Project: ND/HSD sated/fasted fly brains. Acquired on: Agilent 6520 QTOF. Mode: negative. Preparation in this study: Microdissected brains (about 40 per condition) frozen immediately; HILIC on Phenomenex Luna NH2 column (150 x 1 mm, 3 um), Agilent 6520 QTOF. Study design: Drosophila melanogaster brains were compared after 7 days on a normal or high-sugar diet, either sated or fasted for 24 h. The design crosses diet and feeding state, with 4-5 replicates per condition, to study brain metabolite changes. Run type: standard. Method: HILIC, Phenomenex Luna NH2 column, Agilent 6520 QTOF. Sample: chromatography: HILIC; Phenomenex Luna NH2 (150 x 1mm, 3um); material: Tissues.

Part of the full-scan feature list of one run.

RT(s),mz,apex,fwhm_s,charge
16,364.888,1.5e3,27,-
19,249.030,1.5e3,8,-
26,174.956,1.7e3,83,-
51,364.888,1.6e3,69,-
57,174.953,2.0e3,8,-
58,249.025,1.6e3,27,-
82,270.884,1.6e3,8,-
85,143.107,1.4e3,71,-
87,208.070,1.6e3,42,-
98,623.574,1.5e3,10,1
98,249.029,1.4e3,7,-
99,599.526,1.5e3,9,-
100,157.123,4.5e3,14,1
101,59.015,6.1e3,11,-
102,336.327,2.6e4,10,1
102,242.176,5.5e3,10,1
102,585.343,1.7e3,9,1
102,356.334,1.6e3,8,-
103,426.358,1.4e4,10,1
103,366.337,5.1e3,10,1
103,402.314,4.5e3,10,-
103,396.347,4.3e3,11,1
104,404.310,1.9e3,10,-
106,285.100,2.2e3,68,-
109,177.042,1.5e3,18,-
110,247.041,4.9e3,14,1
113,288.909,2.4e3,20,-
113,325.018,2.2e3,13,1
113,233.924,1.8e3,22,-
115,249.034,1.9e3,8,-
119,210.922,1.9e3,14,-
124,599.528,2.1e3,32,-
130,366.337,6.8e3,27,1
131,308.296,3.1e3,21,-
133,336.327,5.6e4,20,1
134,356.333,3.3e3,21,1
134,150.935,2.8e3,12,-
134,152.930,2.2e3,19,-
135,150.933,3.3e3,23,-
144,205.159,1.7e3,33,-
145,705.991,4.8e3,35,1
145,270.881,1.8e3,18,-
145,123.012,1.4e3,22,-
146,1000.923,3.2e3,20,-
147,154.947,3.2e4,14,-
147,136.937,8.1e3,14,-
147,168.963,2.9e3,15,-
148,172.958,4.4e4,14,-
148,186.973,7.4e3,13,-
148,310.901,4.2e3,11,1
148,174.956,4.0e3,12,-
148,352.857,3.6e3,12,-
148,156.945,2.9e3,13,-
148,176.045,2.2e3,14,-
148,210.918,1.7e3,26,-
149,173.957,4.7e3,14,-
149,370.868,3.7e3,11,1
149,293.890,1.9e3,11,-
150,966.997,4.5e4,16,1
150,966.000,3.9e4,16,-
150,955.971,3.0e4,16,-
150,996.011,2.1e4,17,-
150,999.921,1.5e4,21,-
150,1040.038,1.5e4,35,-
150,957.969,1.1e4,17,-
150,1033.988,7.6e3,20,-
150,983.994,3.1e3,16,-
150,727.992,2.4e3,15,1
150,1016.987,2.0e3,18,-
151,292.891,9.0e3,11,-
152,285.046,1.9e3,8,-
154,155.947,3.4e3,14,-
154,336.899,1.7e3,14,-
154,294.889,1.5e3,13,-
155,1001.919,1.6e4,21,1
155,119.036,1.5e4,28,-
155,982.992,1.4e4,16,-
155,1015.983,6.7e3,17,-
155,997.014,5.3e3,16,-
155,691.975,1.7e3,25,-
155,1034.990,1.5e3,27,-
156,956.974,6.9e3,17,-
156,235.181,4.5e3,7,-
156,1041.041,4.3e3,27,1
156,958.973,2.4e3,16,-
156,969.000,2.0e3,15,-
157,208.097,3.6e4,5,-
158,233.154,8.7e3,5,1
173,197.062,1.4e3,5,-
180,411.106,3.3e3,22,1
181,255.089,5.6e3,18,-
181,375.130,3.3e3,23,1
185,210.923,1.8e3,86,-
188,292.894,1.7e3,9,-
193,288.908,1.5e3,77,-
202,285.100,2.3e3,131,-
223,248.972,4.1e3,126,-
230,421.226,6.0e3,12,1
232,208.071,1.6e3,179,-
236,307.194,2.1e3,12,-
